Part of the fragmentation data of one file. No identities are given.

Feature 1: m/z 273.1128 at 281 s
strong (>30%): 151.039 243.066 258.089
medium (5-30%): 121.028 137.023 225.055 273.113

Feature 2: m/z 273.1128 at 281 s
strong (>30%): 151.039 225.055 243.066
medium (5-30%): 121.028 137.023 197.060 258.089
weak (<5%): 106.041 215.071 226.063

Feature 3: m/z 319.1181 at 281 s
strong (>30%): 151.039 225.055 243.066
medium (5-30%): 108.020 121.028 136.015 137.023 187.075 197.060 215.071 217.880 226.063
weak (<5%): 106.041 224.047

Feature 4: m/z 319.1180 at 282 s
strong (>30%): 258.089 273.113
medium (5-30%): 151.039 243.066
weak (<5%): 217.870

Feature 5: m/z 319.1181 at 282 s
strong (>30%): 151.039 243.066 258.089
medium (5-30%): 121.029 137.023 225.055
weak (<5%): 243.093 273.114

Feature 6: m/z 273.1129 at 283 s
strong (>30%): 151.039 225.055 243.066
medium (5-30%): 121.028 137.023 197.061 258.089
weak (<5%): 106.041 215.071 226.063

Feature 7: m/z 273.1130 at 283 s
strong (>30%): 151.039 197.060 225.055
medium (5-30%): 108.020 121.028 136.015 137.023 145.065 169.065 187.076 208.051 215.071 224.047 226.063 242.058 243.066

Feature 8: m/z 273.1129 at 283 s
strong (>30%): 151.039 243.066 258.089
medium (5-30%): 121.028 137.023 225.055 273.112
weak (<5%): 158.977

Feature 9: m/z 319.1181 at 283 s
strong (>30%): 151.039 225.056 243.066 258.089
medium (5-30%): 121.028 273.112
weak (<5%): 65.059 137.023 256.848

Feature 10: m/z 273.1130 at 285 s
strong (>30%): 151.039 197.060 225.055
medium (5-30%): 108.020 121.028 136.015 137.023 169.065 180.955 187.075 215.070 224.047 226.063 243.065
weak (<5%): 130.982 145.064 159.080 208.052

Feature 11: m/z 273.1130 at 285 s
strong (>30%): 151.039 243.066 258.089
medium (5-30%): 121.028 137.023 217.871 225.053 273.113
weak (<5%): 130.982 158.977 180.955 243.038

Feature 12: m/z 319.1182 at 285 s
strong (>30%): 217.112 243.066 258.089 273.112
medium (5-30%): 50.061 72.047 75.007 151.039 164.035 250.870

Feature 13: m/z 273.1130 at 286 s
strong (>30%): 151.039 197.060 225.055
medium (5-30%): 73.097 108.020 117.038 121.028 136.015 137.023 180.955 187.076 215.071 224.048 226.064 242.056 243.066
weak (<5%): 253.943

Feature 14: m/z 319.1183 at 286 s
strong (>30%): 217.118 258.090 273.113
medium (5-30%): 75.007 217.094

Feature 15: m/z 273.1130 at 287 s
strong (>30%): 151.039 243.066 258.089
medium (5-30%): 121.028 130.982 137.023 158.978 180.956 217.860 225.055 273.113
weak (<5%): 115.889 143.963

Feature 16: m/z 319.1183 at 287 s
strong (>30%): 217.105 258.087 273.115
medium (5-30%): 57.925 75.008 75.993 108.923 243.065 299.893

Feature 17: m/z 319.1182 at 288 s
strong (>30%): 151.038 217.882 225.054 243.064 278.922
medium (5-30%): 253.774 314.101

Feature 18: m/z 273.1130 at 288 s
strong (>30%): 121.028 151.039 180.956 197.060 225.055
medium (5-30%): 80.112 80.975 136.015 144.175 187.077 215.071 226.063 243.066

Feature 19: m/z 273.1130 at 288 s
strong (>30%): 151.039 243.066 258.089
medium (5-30%): 108.871 117.971 121.028 130.983 137.023 158.976 167.884 180.955 216.869 217.851 217.871 225.055 226.961 273.113
weak (<5%): 269.952

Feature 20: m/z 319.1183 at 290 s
strong (>30%): 75.007 217.093 217.118 258.088 273.112
medium (5-30%): 61.065 97.977 106.000

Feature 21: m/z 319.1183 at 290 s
strong (>30%): 151.038 217.888 243.066 258.089
medium (5-30%): 118.098 145.068 169.878 256.055

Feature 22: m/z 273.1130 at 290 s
strong (>30%): 121.028 151.039 225.055 243.066
medium (5-30%): 95.012 105.941 121.037 130.982 158.978 180.955 258.087

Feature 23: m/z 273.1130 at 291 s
strong (>30%): 121.028 151.039 180.955 225.055
medium (5-30%): 81.970 93.033 105.852 197.059 208.051

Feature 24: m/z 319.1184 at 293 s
strong (>30%): 75.007 178.019 182.952 204.914 216.106 224.876

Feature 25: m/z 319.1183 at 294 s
strong (>30%): 217.104
medium (5-30%): 74.962 111.983 205.963 273.113

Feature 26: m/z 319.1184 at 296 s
strong (>30%): 94.916 235.039 237.099 258.091 270.998

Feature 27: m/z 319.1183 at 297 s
strong (>30%): 75.007 104.014 121.973 185.160 233.880 243.065 281.222

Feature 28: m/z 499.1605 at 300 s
strong (>30%): 255.029 281.045 295.097 297.040 309.040 352.095 353.103
medium (5-30%): 93.033 199.039 203.070 217.050 225.055 227.034 231.066 237.056 240.042 241.050 253.050 256.038 265.086 267.030 268.038 269.045 279.102 284.032 291.066 296.032 297.112 309.077 323.092 324.099
weak (<5%): 187.002 189.054 219.066 295.023 298.047

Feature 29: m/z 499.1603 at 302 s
strong (>30%): 227.034 255.029 281.045 295.097 297.040 309.041 352.095 353.103
medium (5-30%): 93.033 199.039 203.071 215.222 217.050 225.055 231.065 237.055 240.042 241.049 253.050 256.037 265.087 267.030 268.037 269.045 279.102 284.032 291.066 295.024 296.032 297.110 309.077 323.092 324.099
weak (<5%): 173.059 215.196 298.048

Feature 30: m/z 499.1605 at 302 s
strong (>30%): 93.033 187.002 199.039 227.034 240.042 253.050 255.030 267.029 281.045 295.097
medium (5-30%): 132.020 133.028 136.015 143.049 161.023 163.002 173.060 175.076 176.010 183.044 189.018 197.060 209.060 211.039 213.055 224.048 225.055 237.054 239.034 241.050 251.035 268.037 269.045 280.038 309.039 323.092

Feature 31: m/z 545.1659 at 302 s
strong (>30%): 352.095 353.103
weak (<5%): 499.157

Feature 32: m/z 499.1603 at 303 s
strong (>30%): 352.095 353.103
medium (5-30%): 281.045 295.097 297.040 309.041 499.160
weak (<5%): 279.102 284.032 291.066 323.092 324.100

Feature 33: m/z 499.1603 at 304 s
strong (>30%): 93.033 187.003 199.039 225.055 227.034 240.042 253.050 255.030 267.030 281.045 295.097
medium (5-30%): 132.020 133.028 133.065 136.015 143.049 161.023 163.002 173.060 175.003 175.075 176.011 183.045 197.060 209.059 211.039 224.048 237.056 239.035 241.050 251.034 268.038 269.045 280.038 309.040 323.093

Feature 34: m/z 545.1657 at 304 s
strong (>30%): 227.034 240.042 255.030 267.028 281.045 295.097
medium (5-30%): 58.013 73.079 76.060 78.889 132.020 151.111 203.071 253.049 542.629

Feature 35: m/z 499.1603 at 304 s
strong (>30%): 352.095 353.103
medium (5-30%): 281.045 284.032 297.040 309.040
weak (<5%): 291.066 295.097 323.092 324.100 499.160

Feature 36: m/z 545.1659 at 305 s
strong (>30%): 352.095 353.103
medium (5-30%): 215.198
weak (<5%): 215.168 499.159

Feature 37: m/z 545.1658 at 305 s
strong (>30%): 352.095 353.103
medium (5-30%): 255.030 281.044 284.032 295.096 297.042 297.111 309.042
weak (<5%): 53.022 73.969 127.982 136.853 267.029 349.811 401.865

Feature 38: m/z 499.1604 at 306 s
strong (>30%): 255.030 281.045 295.097 297.040 309.041 352.095 353.103
medium (5-30%): 93.033 187.003 199.039 203.071 217.050 225.055 227.034 231.066 237.056 240.043 241.050 253.050 256.036 265.086 267.030 268.036 269.045 279.103 280.038 284.032 291.066 296.032 297.113 309.077 323.091 324.100 325.107
weak (<5%): 173.060

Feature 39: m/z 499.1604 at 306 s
strong (>30%): 352.095 353.103
medium (5-30%): 281.045 284.032 295.096 297.040 309.040
weak (<5%): 279.103 291.066 323.092 324.099 499.163

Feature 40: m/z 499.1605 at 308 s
strong (>30%): 352.095 353.103
medium (5-30%): 281.045 284.032 291.066 295.097 297.040 309.040
weak (<5%): 195.065 279.102 323.093 324.099 499.160
